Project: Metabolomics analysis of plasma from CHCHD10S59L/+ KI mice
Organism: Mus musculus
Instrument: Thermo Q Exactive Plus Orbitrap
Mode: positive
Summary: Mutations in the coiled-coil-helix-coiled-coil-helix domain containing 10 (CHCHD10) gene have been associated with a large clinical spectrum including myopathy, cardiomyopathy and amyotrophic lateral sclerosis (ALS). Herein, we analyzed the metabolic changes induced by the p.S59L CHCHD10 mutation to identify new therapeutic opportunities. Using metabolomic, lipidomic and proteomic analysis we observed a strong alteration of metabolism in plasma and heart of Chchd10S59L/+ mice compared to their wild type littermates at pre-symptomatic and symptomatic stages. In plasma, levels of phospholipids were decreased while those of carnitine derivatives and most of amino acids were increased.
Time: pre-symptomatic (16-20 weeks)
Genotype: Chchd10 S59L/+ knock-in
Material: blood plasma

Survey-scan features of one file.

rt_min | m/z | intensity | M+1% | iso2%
1.41 | 294.207 | 3.1e6 | 27 | -
1.41 | 339.229 | 2.7e7 | 20 | -
1.42 | 156.102 | 7.2e6 | 11 | -
1.43 | 333.216 | 3.6e6 | - | -
1.44 | 327.229 | 2.0e7 | 19 | 2
1.44 | 309.218 | 3.7e6 | 22 | -
1.44 | 297.218 | 5.5e6 | 19 | -
1.46 | 160.134 | 4.1e7 | 8 | 1
1.46 | 118.087 | 2.8e6 | - | -
1.46 | 143.107 | 8.3e6 | 9 | -
1.49 | 118.087 | 2.8e6 | - | -
1.50 | 105.034 | 7.6e6 | 8 | -
1.50 | 180.066 | 6.2e6 | 9 | -
1.50 | 174.113 | 2.8e6 | 9 | -
1.51 | 194.082 | 7.5e6 | 11 | -
1.51 | 76.040 | 2.8e6 | - | -
1.53 | 121.029 | 4.7e6 | 7 | -
1.53 | 370.307 | 8.2e6 | 20 | -
1.53 | 114.092 | 3.5e6 | 8 | -
1.54 | 386.138 | 7.4e6 | 23 | 31
1.55 | 261.124 | 3.0e6 | - | -
1.57 | 254.095 | 3.9e6 | - | -
1.57 | 160.097 | 2.8e6 | 9 | -
1.58 | 184.097 | 2.7e6 | 13 | -
1.58 | 220.119 | 2.5e7 | 10 | 1
1.61 | 242.139 | 3.2e6 | 13 | -
1.63 | 146.060 | 1.3e7 | 9 | -
1.63 | 201.160 | 4.0e6 | 11 | -
1.63 | 478.365 | 3.4e6 | - | -
1.63 | 325.213 | 2.9e6 | - | -
1.64 | 329.244 | 3.2e6 | 19 | -
1.65 | 323.234 | 2.0e7 | 20 | 2
1.65 | 357.239 | 1.0e7 | 20 | -
1.65 | 287.197 | 4.3e6 | 12 | -
1.65 | 335.197 | 2.7e6 | 22 | -
1.65 | 247.108 | 4.2e6 | - | -
1.65 | 137.046 | 3.5e6 | 7 | -
1.67 | 113.035 | 2.1e7 | 4 | 1
1.67 | 175.087 | 3.5e6 | - | -
1.67 | 250.094 | 1.2e7 | 10 | -
1.68 | 123.056 | 5.1e7 | 7 | -
1.69 | 146.082 | 7.9e6 | 7 | -
1.69 | 76.040 | 3.2e6 | - | -
1.73 | 159.052 | 5.1e6 | 5 | -
1.74 | 116.046 | 2.8e6 | - | -
1.75 | 139.076 | 3.2e6 | - | -
1.75 | 156.102 | 1.7e7 | 9 | -
1.77 | 97.065 | 3.0e6 | - | -
1.78 | 186.113 | 8.0e6 | 10 | -
1.81 | 326.379 | 5.1e6 | 23 | 3
1.85 | 90.056 | 7.0e6 | 3 | -
1.85 | 122.097 | 4.2e6 | - | -
1.85 | 115.051 | 1.8e7 | 5 | 1
1.85 | 133.061 | 9.8e6 | 5 | 1
1.85 | 153.066 | 3.3e6 | 8 | -
1.87 | 446.055 | 2.7e6 | - | -
1.87 | 121.040 | 8.1e6 | 7 | -
1.87 | 139.051 | 4.0e6 | 7 | -
1.88 | 195.123 | 4.1e6 | 9 | -
1.90 | 220.097 | 3.0e6 | 14 | -
1.90 | 338.051 | 2.9e6 | - | -
1.92 | 61.041 | 1.7e8 | 0 | -
1.96 | 172.097 | 3.6e6 | 9 | -
1.97 | 169.036 | 3.9e6 | 5 | -
1.97 | 191.107 | 2.7e6 | 12 | -
1.98 | 236.092 | 5.0e6 | 15 | -
1.98 | 226.144 | 4.4e6 | 13 | -
1.98 | 320.138 | 3.0e6 | 15 | 30
1.98 | 286.177 | 3.1e6 | 13 | -
1.99 | 139.051 | 2.1e7 | 6 | 1
1.99 | 259.166 | 2.8e6 | 16 | -
2.01 | 430.128 | 4.1e6 | 21 | 31
2.01 | 199.181 | 3.5e6 | 14 | -
2.02 | 171.150 | 1.3e8 | 10 | -
2.02 | 214.156 | 9.3e7 | 11 | -
2.02 | 197.129 | 1.2e7 | 11 | -
2.02 | 137.096 | 3.8e6 | 12 | -
2.02 | 155.107 | 3.2e6 | 10 | -
2.02 | 154.123 | 5.6e7 | 10 | 1
2.02 | 109.102 | 5.6e6 | 10 | -
2.03 | 172.134 | 7.8e6 | 12 | -
2.04 | 367.272 | 6.6e6 | 20 | -
2.08 | 480.279 | 3.0e6 | - | -
2.10 | 239.150 | 9.3e6 | 13 | -
2.13 | 285.182 | 7.6e6 | - | -
2.13 | 301.177 | 2.9e6 | 18 | -
2.16 | 141.091 | 9.4e6 | 9 | -
2.16 | 176.129 | 6.1e6 | 9 | -
2.16 | 158.118 | 6.0e6 | - | -
2.19 | 137.046 | 1.4e7 | 7 | -
2.21 | 154.050 | 4.7e6 | 7 | -
2.22 | 153.066 | 1.2e7 | 8 | 1
2.22 | 431.238 | 3.8e6 | 29 | 4
2.22 | 443.234 | 3.3e6 | 31 | 4
2.22 | 136.040 | 3.3e6 | - | -
2.22 | 429.222 | 4.8e6 | 27 | -
2.22 | 219.077 | 2.8e6 | 13 | -
2.25 | 157.134 | 1.5e7 | - | -
2.25 | 200.140 | 1.3e7 | 10 | -
2.26 | 140.107 | 6.0e6 | 10 | -
2.29 | 242.139 | 9.8e6 | 12 | -
2.31 | 377.207 | 5.4e6 | - | -
2.33 | 127.013 | 1.0e7 | 6 | -
2.33 | 375.211 | 1.3e8 | 23 | 2
2.33 | 179.063 | 1.3e7 | 14 | 34
2.34 | 224.084 | 1.9e8 | 13 | 32
2.34 | 207.058 | 6.7e7 | 13 | -
2.35 | 125.016 | 3.5e7 | 7 | -
2.35 | 209.055 | 2.2e7 | 13 | 1
2.35 | 206.074 | 3.0e6 | - | -
2.38 | 245.150 | 5.3e6 | 12 | -
2.38 | 116.071 | 3.2e6 | - | -
2.38 | 118.087 | 3.3e6 | - | -
2.38 | 264.109 | 3.3e6 | 11 | -
2.43 | 203.053 | 1.0e7 | - | -
2.46 | 240.171 | 7.9e6 | 13 | -
2.47 | 198.098 | 7.5e6 | 6 | 1
2.47 | 180.087 | 5.8e6 | - | -
2.47 | 258.182 | 2.9e6 | 15 | -
2.47 | 85.029 | 2.7e6 | - | -
2.47 | 145.050 | 2.9e6 | - | -
2.49 | 180.033 | 5.7e6 | 6 | 5
2.49 | 137.046 | 3.6e6 | - | -
2.52 | 289.177 | 6.1e6 | 14 | -
2.53 | 431.238 | 3.0e6 | 26 | 5
2.56 | 144.066 | 6.9e6 | 7 | -
2.58 | 238.094 | 4.3e6 | - | -
2.59 | 342.141 | 6.7e6 | - | -
2.59 | 162.076 | 3.6e6 | 8 | -
2.60 | 186.149 | 4.0e6 | - | -
2.62 | 254.095 | 7.4e6 | 14 | 32
2.63 | 226.083 | 4.1e6 | 10 | -
2.63 | 295.133 | 3.0e6 | 14 | -
2.64 | 112.051 | 3.3e6 | 5 | -
2.69 | 533.327 | 4.8e6 | - | -
2.73 | 366.338 | 3.3e6 | 25 | -
2.75 | 256.300 | 2.7e6 | - | -
2.79 | 221.111 | 6.3e6 | - | -
2.81 | 333.164 | 2.8e7 | 19 | 5
2.82 | 242.076 | 4.7e6 | - | -
2.91 | 112.051 | 3.9e6 | - | -
2.96 | 139.051 | 4.3e6 | 6 | -
2.96 | 166.073 | 3.2e6 | 7 | -
3.02 | 240.079 | 4.8e7 | 13 | 32
3.02 | 195.057 | 5.1e6 | 11 | 30
3.11 | 389.190 | 2.8e6 | - | -
3.11 | 296.170 | 5.6e6 | - | -
3.13 | 125.016 | 4.8e7 | - | -
3.13 | 171.149 | 2.2e7 | 10 | -
3.13 | 220.089 | 1.3e7 | - | -
3.13 | 179.063 | 1.2e7 | 14 | 34
3.13 | 154.123 | 1.2e7 | - | -
3.13 | 238.100 | 1.2e9 | 15 | 32
3.13 | 207.058 | 3.7e7 | 14 | 31
3.13 | 214.155 | 2.3e7 | 12 | -
3.13 | 127.013 | 1.3e7 | 7 | -
3.13 | 222.086 | 4.0e6 | 22 | -
3.14 | 335.143 | 4.0e6 | - | -
3.15 | 126.019 | 3.3e6 | - | -
3.15 | 274.188 | 3.3e6 | 15 | -
3.15 | 148.097 | 8.2e6 | - | -
3.16 | 242.103 | 4.4e6 | - | -
3.16 | 319.148 | 1.8e7 | - | -
3.21 | 146.081 | 5.4e6 | - | -
3.21 | 320.152 | 3.3e6 | - | -
3.24 | 305.133 | 2.4e7 | 17 | 2
3.25 | 347.143 | 3.6e6 | 20 | -
3.31 | 367.271 | 2.8e6 | 24 | -
3.38 | 487.180 | 5.5e6 | 21 | 4
3.38 | 244.093 | 4.1e6 | 17 | 2
3.38 | 359.143 | 2.9e6 | 22 | -
3.42 | 303.117 | 6.2e6 | - | -
3.44 | 170.082 | 1.9e7 | 9 | 1
3.47 | 112.051 | 1.6e7 | 5 | -
3.51 | 455.190 | 3.5e6 | 19 | 4
3.59 | 200.140 | 3.8e6 | 10 | -
3.66 | 305.133 | 4.2e7 | 17 | 4
3.70 | 126.067 | 3.3e6 | 6 | -
3.74 | 253.101 | 5.2e6 | 12 | -
3.82 | 114.067 | 2.4e8 | - | -
3.82 | 115.064 | 2.9e6 | 5 | -
3.84 | 115.070 | 1.1e7 | 2 | -
3.84 | 227.126 | 1.0e7 | - | -
3.87 | 339.229 | 3.3e7 | - | -
3.87 | 116.071 | 3.4e6 | - | -
3.89 | 340.232 | 6.6e6 | 13 | 1
3.90 | 256.092 | 5.9e6 | - | -
3.94 | 254.095 | 1.9e7 | 15 | -
4.11 | 446.248 | 2.5e7 | 27 | 3
4.13 | 402.213 | 4.2e6 | 21 | 4
4.19 | 359.143 | 4.5e6 | 20 | 2
4.23 | 189.087 | 9.0e6 | 7 | 1
4.25 | 130.050 | 3.2e6 | 6 | -
4.30 | 434.248 | 2.9e6 | 27 | 4
4.31 | 418.158 | 6.5e6 | 16 | -
4.33 | 256.092 | 4.5e6 | 15 | -
4.35 | 254.095 | 1.4e7 | - | -
4.38 | 316.188 | 2.6e6 | 15 | 2
4.68 | 108.012 | 2.8e6 | - | -
4.68 | 126.022 | 9.1e7 | 2 | 5
4.68 | 251.037 | 3.4e6 | - | -
4.84 | 74.072 | 5.2e6 | - | -
4.85 | 426.359 | 3.4e6 | 27 | -
4.94 | 130.098 | 8.5e6 | 6 | -
4.94 | 70.066 | 4.1e6 | 5 | -
5.01 | 342.141 | 3.2e6 | - | -
5.03 | 302.197 | 2.7e7 | 17 | 2
5.05 | 373.205 | 6.3e6 | 23 | 31
5.06 | 192.160 | 2.6e7 | 10 | -
5.07 | 400.343 | 5.5e6 | - | -
5.07 | 418.158 | 3.1e6 | - | -
5.11 | 342.140 | 4.5e6 | 12 | -
5.13 | 74.097 | 8.6e6 | 5 | -
5.18 | 158.154 | 8.1e6 | 10 | -
5.20 | 321.128 | 4.9e6 | 17 | 2
5.32 | 192.160 | 1.0e7 | 10 | 1
5.36 | 342.140 | 1.3e7 | 13 | 2
5.43 | 146.093 | 6.4e6 | 6 | -
5.44 | 118.087 | 3.0e6 | - | -
5.47 | 342.141 | 8.3e6 | 15 | -
5.47 | 162.076 | 4.7e6 | 6 | -
5.58 | 170.118 | 3.1e6 | 11 | -
5.67 | 342.141 | 7.9e6 | 14 | 3
5.69 | 167.093 | 5.2e6 | 8 | 1
5.77 | 342.141 | 7.7e6 | 13 | 3
5.82 | 130.087 | 7.3e6 | - | -
5.88 | 342.140 | 4.8e6 | - | -
5.89 | 118.066 | 5.3e6 | 9 | -
5.89 | 159.092 | 3.7e6 | - | -
5.89 | 188.071 | 1.2e8 | 12 | 1
5.89 | 205.098 | 6.2e7 | 15 | -
5.89 | 144.081 | 4.0e6 | 12 | -
5.89 | 146.060 | 8.7e6 | - | -
5.89 | 146.082 | 5.4e6 | - | -
5.91 | 321.128 | 2.1e7 | 16 | 5
5.92 | 227.080 | 2.8e6 | 11 | -
5.97 | 248.126 | 5.0e6 | 13 | -
6.02 | 202.180 | 1.6e7 | 12 | -
6.08 | 226.952 | 2.8e8 | - | -
6.08 | 158.964 | 1.0e8 | - | -
6.08 | 430.915 | 6.9e7 | 7 | -
6.08 | 362.927 | 5.6e7 | 6 | 2
6.08 | 498.902 | 4.0e7 | 8 | -
6.08 | 566.890 | 3.3e7 | - | -
6.08 | 294.940 | 1.3e7 | - | -
6.08 | 838.842 | 6.6e6 | 17 | 6
6.08 | 634.878 | 2.7e7 | 9 | 4
6.08 | 702.866 | 2.0e7 | 11 | 5
6.08 | 770.854 | 1.8e7 | 13 | 5
6.08 | 804.848 | 4.4e6 | - | -
6.08 | 736.860 | 3.1e6 | - | -
6.09 | 200.090 | 4.7e6 | - | -
6.10 | 567.894 | 3.1e6 | 40 | -
6.10 | 227.955 | 9.6e6 | - | -
6.10 | 364.122 | 4.3e6 | 15 | -
6.10 | 90.977 | 1.0e8 | - | -
6.11 | 172.095 | 3.2e6 | - | -
6.12 | 228.956 | 3.7e6 | - | -
6.14 | 216.923 | 3.6e6 | - | -
6.22 | 141.066 | 3.4e6 | 6 | -
6.23 | 210.051 | 2.6e7 | 10 | -
6.24 | 346.026 | 7.4e6 | 12 | 2
6.25 | 166.087 | 3.2e7 | - | -
6.25 | 120.081 | 3.2e7 | 9 | -
6.26 | 167.090 | 3.2e6 | 4 | -
6.27 | 103.055 | 3.8e6 | - | -
6.33 | 122.097 | 4.7e6 | 10 | -
6.36 | 202.180 | 1.6e8 | 12 | 1
6.52 | 312.041 | 2.7e6 | - | -
6.54 | 132.102 | 8.0e7 | - | -
6.54 | 87.100 | 2.9e6 | - | -
6.54 | 86.097 | 5.3e7 | 0 | -
6.55 | 176.066 | 1.5e7 | 7 | -
6.55 | 133.106 | 5.2e6 | 3 | -
6.67 | 130.087 | 1.5e7 | 7 | 1
6.69 | 123.045 | 2.7e6 | 9 | -
6.69 | 226.046 | 5.9e6 | 10 | -
6.70 | 182.082 | 1.7e7 | 10 | -
6.70 | 136.076 | 6.8e6 | 9 | -
6.70 | 165.055 | 6.1e6 | 10 | -
6.72 | 86.097 | 1.5e7 | 6 | -
6.74 | 257.993 | 4.3e6 | 10 | 16
6.74 | 208.014 | 3.5e6 | 6 | 13
6.78 | 710.657 | 3.6e6 | - | -
6.78 | 794.619 | 2.9e6 | - | -
6.79 | 122.925 | 1.0e8 | 1 | 16
6.79 | 290.848 | 6.4e7 | 3 | 30
6.79 | 206.886 | 6.1e7 | 2 | 22
6.79 | 542.733 | 1.9e7 | 7 | 49
6.79 | 458.771 | 1.6e7 | 6 | 45
6.79 | 374.810 | 5.2e6 | - | -
6.79 | 626.695 | 5.0e6 | - | -
6.79 | 628.693 | 3.1e6 | - | -
6.80 | 274.874 | 5.6e6 | 4 | 25
6.80 | 112.896 | 4.0e6 | - | -
6.87 | 834.604 | 1.1e7 | - | -
6.88 | 150.059 | 3.7e6 | - | -
6.88 | 835.608 | 5.2e6 | 32 | -
6.91 | 114.032 | 4.8e6 | 4 | 8
6.92 | 848.560 | 1.1e7 | 49 | 19
6.92 | 810.603 | 6.7e7 | 51 | -
6.92 | 225.971 | 4.3e6 | 6 | -
6.93 | 76.077 | 6.8e7 | 3 | -
6.93 | 151.144 | 2.7e7 | 6 | 1
6.93 | 808.585 | 1.9e7 | 42 | -
6.93 | 150.059 | 1.0e7 | 7 | 4
6.93 | 846.541 | 3.1e6 | 43 | -
6.94 | 133.032 | 2.7e6 | 6 | 4
6.95 | 844.529 | 1.2e7 | 48 | -
6.96 | 806.572 | 8.0e7 | 51 | -
7.00 | 804.555 | 3.6e6 | 47 | -
7.00 | 782.572 | 1.2e8 | 49 | -
7.00 | 820.528 | 2.9e7 | 49 | -
7.02 | 812.619 | 1.6e7 | 50 | -
7.02 | 768.593 | 2.9e6 | 51 | 15
7.04 | 780.557 | 1.2e7 | 49 | -
7.04 | 814.632 | 4.9e6 | 44 | 18
7.04 | 818.513 | 2.7e6 | 49 | -
7.05 | 800.619 | 5.7e6 | - | -
7.06 | 801.623 | 2.8e6 | - | -
7.09 | 823.546 | 3.1e6 | - | -
7.10 | 784.588 | 7.3e7 | 49 | -
7.10 | 824.559 | 2.4e7 | 45 | 18
7.10 | 822.539 | 5.9e6 | - | -
7.11 | 786.603 | 3.0e8 | 49 | 18
7.13 | 782.572 | 3.5e7 | 49 | -
7.13 | 820.527 | 3.2e6 | - | -
7.14 | 772.588 | 1.3e7 | 52 | 28
7.14 | 806.557 | 4.3e6 | - | -
7.14 | 116.071 | 2.8e6 | - | -
7.16 | 798.539 | 9.3e6 | 44 | 17
7.17 | 762.594 | 1.4e7 | 18 | -
7.18 | 761.590 | 5.4e7 | - | -
7.18 | 148.097 | 1.5e7 | - | -
7.19 | 146.081 | 7.6e6 | 8 | 1
7.20 | 125.000 | 3.5e6 | - | -
7.20 | 758.572 | 6.0e8 | 48 | 25
7.20 | 796.527 | 3.5e7 | 47 | -
7.20 | 184.074 | 1.2e7 | 5 | -
7.20 | 780.554 | 9.2e6 | 47 | -
7.20 | 757.560 | 4.9e6 | - | -
7.20 | 98.985 | 2.6e6 | - | -
7.22 | 756.557 | 1.0e7 | - | -
7.23 | 746.571 | 2.7e6 | 44 | -
7.24 | 744.556 | 3.7e6 | 51 | -
7.25 | 802.597 | 3.2e6 | 42 | -
7.25 | 816.577 | 1.5e7 | 51 | 14
7.25 | 732.556 | 8.9e6 | 45 | -
7.27 | 800.583 | 1.3e7 | 49 | -
7.28 | 798.568 | 4.1e6 | 44 | -
7.28 | 814.562 | 3.5e6 | 46 | -
7.28 | 734.571 | 1.8e7 | - | -
7.30 | 735.575 | 7.8e6 | - | -
7.37 | 788.546 | 2.9e7 | 48 | -
7.37 | 826.502 | 3.7e6 | 45 | 15
7.37 | 810.502 | 2.8e6 | 50 | -
7.38 | 772.551 | 2.4e7 | 48 | -
7.42 | 150.113 | 2.1e7 | 7 | 1
7.42 | 132.102 | 2.6e6 | 8 | -
7.46 | 774.566 | 6.6e6 | 48 | 16
7.46 | 378.782 | 2.8e6 | 44 | -
7.50 | 120.102 | 1.2e7 | 6 | -
7.50 | 818.593 | 8.5e6 | 49 | 13
7.50 | 246.171 | 5.0e6 | 14 | -
7.50 | 102.092 | 4.3e6 | - | -
7.58 | 72.082 | 7.0e7 | 0 | -
7.58 | 118.087 | 6.8e7 | 6 | -
7.58 | 73.085 | 3.2e6 | - | -
7.59 | 790.562 | 2.3e7 | 46 | 13
7.59 | 828.515 | 3.7e6 | 50 | 17
7.59 | 812.545 | 2.9e6 | 51 | -
7.70 | 159.077 | 3.7e6 | 7 | -
7.93 | 678.473 | 8.2e6 | 39 | 8
8.02 | 232.155 | 2.3e7 | 12 | 1
8.07 | 60.082 | 4.0e6 | - | -
8.09 | 104.108 | 8.7e8 | 0 | -
8.09 | 105.111 | 4.7e7 | 4 | -
8.12 | 104.096 | 3.0e6 | - | -
8.17 | 650.441 | 1.8e7 | 38 | 9
8.17 | 280.140 | 2.8e6 | - | -
8.21 | 262.129 | 2.8e6 | - | -
8.21 | 186.088 | 2.8e6 | 9 | -
8.33 | 666.436 | 6.6e6 | 37 | 9
8.36 | 813.687 | 8.8e6 | 52 | 15
8.36 | 811.672 | 6.2e6 | 53 | -
8.38 | 636.425 | 6.1e6 | 35 | 8
8.49 | 74.061 | 1.2e7 | 3 | -
8.49 | 102.056 | 9.6e6 | 5 | -
8.49 | 120.066 | 2.9e7 | 5 | -
8.50 | 660.426 | 3.4e6 | 36 | -
8.50 | 160.133 | 2.7e8 | 9 | -
8.56 | 137.071 | 5.3e7 | 8 | -
8.68 | 130.087 | 2.1e7 | 6 | -
8.72 | 218.139 | 4.1e7 | 11 | -
8.79 | 703.577 | 2.0e7 | 43 | -
8.81 | 638.405 | 4.0e6 | 37 | 8
8.82 | 701.562 | 7.0e6 | 43 | -
8.85 | 622.410 | 1.8e7 | 35 | 7
8.85 | 689.562 | 4.2e6 | 43 | 11
8.86 | 90.056 | 4.5e7 | 4 | 1
